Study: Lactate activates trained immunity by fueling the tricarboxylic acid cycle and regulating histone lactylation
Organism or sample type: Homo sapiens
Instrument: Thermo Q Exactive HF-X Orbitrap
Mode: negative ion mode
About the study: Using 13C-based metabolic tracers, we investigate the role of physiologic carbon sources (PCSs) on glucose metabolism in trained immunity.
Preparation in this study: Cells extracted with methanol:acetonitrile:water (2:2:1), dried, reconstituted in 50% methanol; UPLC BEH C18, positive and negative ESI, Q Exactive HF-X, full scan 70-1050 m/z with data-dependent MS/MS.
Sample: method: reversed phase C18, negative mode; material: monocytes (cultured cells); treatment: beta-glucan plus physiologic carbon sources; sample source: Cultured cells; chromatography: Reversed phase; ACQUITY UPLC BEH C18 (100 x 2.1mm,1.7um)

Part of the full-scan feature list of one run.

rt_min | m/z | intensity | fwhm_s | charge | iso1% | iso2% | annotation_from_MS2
7.00 | 89.0244 | 5.2e5 | 4 | - | - | - |
7.03 | 112.9857 | 6.3e5 | 8 | - | - | - |
7.04 | 89.0244 | 5.0e5 | 2 | - | - | - |
7.06 | 187.1340 | 4.2e5 | 3 | 1 | 10 | - | C10H19O3-
7.08 | 89.0244 | 5.3e5 | 3 | - | - | - |
7.08 | 329.2333 | 4.7e5 | 4 | 1 | 18 | 2 |
7.19 | 112.9857 | 5.8e5 | 5 | - | - | - |
7.21 | 329.2333 | 5.3e5 | 6 | 1 | 18 | 2 |
7.25 | 112.9857 | 5.9e5 | 4 | - | - | - |
7.29 | 112.9857 | 6.2e5 | 4 | - | - | - |
7.30 | 89.0244 | 5.2e5 | 5 | - | - | - |
7.34 | 112.9857 | 7.2e5 | 9 | - | - | - |
7.34 | 89.0244 | 6.0e5 | 3 | - | - | - |
7.36 | 305.0818 | 3.1e5 | 4 | 1 | 19 | 2 |
7.42 | 293.1756 | 1.8e7 | 4 | 1 | 19 | 1 |
7.42 | 236.1053 | 1.8e6 | 4 | 1 | 13 | 1 |
7.42 | 221.1546 | 1.1e6 | 4 | 1 | 14 | - |
7.42 | 361.1632 | 7.1e5 | 5 | 1 | 17 | 2 |
7.42 | 587.3590 | 4.4e5 | 3 | 1 | 37 | 7 |
7.42 | 329.1524 | 4.4e5 | 4 | 1 | 18 | 30 |
7.42 | 378.1533 | 3.1e5 | 5 | 1 | 15 | 2 |
7.50 | 89.0244 | 5.1e5 | 3 | - | - | - |
7.53 | 112.9857 | 6.2e5 | 4 | - | - | - |
7.62 | 89.0244 | 4.9e5 | 2 | - | - | - |
7.64 | 293.1757 | 9.2e5 | 15 | - | - | - |
7.67 | 338.1972 | 2.5e6 | 5 | 1 | 19 | 2 |
7.67 | 328.1685 | 8.8e5 | 5 | 1 | 17 | 31 |
7.67 | 235.1212 | 4.4e5 | 5 | 1 | 14 | - |
7.67 | 221.1546 | 3.5e5 | 5 | 1 | 15 | - |
7.68 | 89.0244 | 5.5e5 | 5 | - | - | - |
7.70 | 239.0595 | 8.1e5 | 3 | 1 | 6 | 10 | C8H15O6S-
7.70 | 223.0283 | 3.4e5 | 2 | 1 | 5 | 8 |
7.71 | 112.9857 | 6.2e5 | 3 | - | - | - |
7.71 | 112.0517 | 3.5e5 | 99 | - | - | - |
7.72 | 213.1496 | 5.1e5 | 3 | 1 | 12 | - |
7.73 | 89.0244 | 5.1e5 | 4 | - | - | - |
7.79 | 353.2333 | 4.4e5 | 4 | 1 | 20 | 2 |
7.79 | 377.2333 | 3.8e5 | 6 | 1 | 21 | 2 | C22H33O5-
7.82 | 112.9857 | 6.2e5 | 5 | - | - | - |
7.83 | 89.0244 | 5.1e5 | 5 | - | - | - |
7.86 | 112.9857 | 6.7e5 | 5 | - | - | - |
7.89 | 112.9857 | 7.4e5 | 1 | - | - | - |
7.89 | 89.0244 | 5.7e5 | 7 | - | - | - |
7.93 | 112.9857 | 6.8e5 | 4 | - | - | - |
7.98 | 89.0244 | 5.6e5 | 4 | - | - | - |
8.03 | 112.9857 | 6.8e5 | 3 | - | - | - |
8.03 | 89.0244 | 5.1e5 | 3 | - | - | - |
8.11 | 112.9857 | 7.4e5 | 10 | - | - | - |
8.11 | 89.0244 | 5.4e5 | 5 | - | - | - |
8.15 | 89.0244 | 5.0e5 | 4 | - | - | - |
8.21 | 112.9857 | 6.8e5 | 4 | - | - | - |
8.21 | 89.0244 | 4.9e5 | 2 | - | - | - |
8.21 | 215.1651 | 4.7e5 | 3 | 1 | 12 | - |
8.21 | 269.1309 | 2.9e5 | 3 | 1 | 15 | - |
8.27 | 89.0244 | 5.6e5 | 10 | - | - | - |
8.28 | 239.1651 | 6.6e5 | 3 | 1 | 14 | 1 |
8.28 | 112.0517 | 3.8e5 | 30 | - | - | - |
8.30 | 311.2227 | 3.0e5 | 6 | 1 | 17 | 2 |
8.35 | 112.9857 | 7.0e5 | 3 | - | - | - |
8.43 | 279.1963 | 3.2e5 | 4 | 1 | 18 | - | C17H27O3-
8.45 | 89.0244 | 4.6e5 | 3 | - | - | - |
8.45 | 313.2383 | 2.9e5 | 4 | 1 | 19 | - | FA 18:1;O2, C18H34O4 [M-H]-
8.51 | 112.9857 | 7.2e5 | 3 | - | - | - |
8.52 | 263.1650 | 7.2e5 | 3 | 1 | 17 | 1 | C16H23O3-
8.55 | 112.9857 | 8.0e5 | 4 | - | - | - |
8.58 | 89.0244 | 4.8e5 | 5 | - | - | - |
8.60 | 112.9857 | 7.1e5 | 2 | - | - | - | C2F3O2-
8.65 | 89.0244 | 4.7e5 | 2 | - | - | - |
8.66 | 112.9857 | 7.2e5 | 5 | - | - | - | C2F3O2-
8.68 | 295.2277 | 3.4e5 | 3 | 1 | 17 | - | C18H31O3-
8.69 | 112.9857 | 7.5e5 | 3 | - | - | - |
8.69 | 89.0244 | 5.0e5 | 4 | - | - | - |
8.70 | 241.1808 | 3.5e5 | 3 | 1 | 15 | - | C14H25O3-
8.76 | 89.0244 | 5.0e5 | 2 | - | - | - |
8.81 | 112.9857 | 7.6e5 | 5 | - | - | - |
8.82 | 317.2121 | 1.6e6 | 3 | 1 | 21 | 2 |
8.84 | 89.0244 | 5.8e5 | 8 | - | - | - |
8.85 | 293.2120 | 5.2e5 | 4 | 1 | 17 | 2 | C18H29O3-
8.89 | 112.9857 | 8.3e5 | 3 | 1 | 2 | - |
8.89 | 112.0517 | 4.3e5 | 40 | - | - | - |
8.90 | 267.1963 | 7.6e5 | 2 | 1 | 17 | 1 |
8.91 | 277.1808 | 9.6e5 | 6 | 1 | 17 | 1 | C17H25O3-
8.92 | 265.1476 | 9.5e5 | 3 | 1 | 12 | 4 |
8.94 | 295.2277 | 6.0e6 | 5 | 1 | 19 | 1 | C18H31O3-
8.94 | 363.2152 | 3.0e5 | 5 | 1 | 23 | - | C19H32NaO5-
8.95 | 297.1527 | 4.3e5 | 4 | 1 | 16 | 4 | C16H25O3S-
8.98 | 112.9857 | 7.7e5 | 6 | - | - | - |
9.00 | 112.9857 | 7.5e5 | 4 | - | - | - |
9.00 | 89.0244 | 5.6e5 | 4 | - | - | - |
9.01 | 243.1963 | 8.3e5 | 4 | 1 | 13 | 1 |
9.04 | 89.0244 | 5.2e5 | 3 | - | - | - |
9.07 | 343.2278 | 5.6e6 | 4 | 1 | 24 | 2 |
9.07 | 223.1702 | 4.8e5 | 2 | 1 | 16 | 1 |
9.11 | 319.2277 | 1.4e7 | 3 | 1 | 22 | 2 |
9.11 | 387.2152 | 6.1e5 | 3 | 1 | 21 | 2 | C21H32NaO5-
9.17 | 112.9857 | 7.7e5 | 6 | - | - | - |
9.21 | 311.1685 | 2.2e6 | 3 | 1 | 18 | 3 | C17H27O3S-
9.22 | 345.2435 | 7.2e5 | 4 | 1 | 20 | 2 |
9.22 | 89.0244 | 5.9e5 | 4 | - | - | - |
9.22 | 112.0517 | 4.5e5 | 30 | - | - | - |
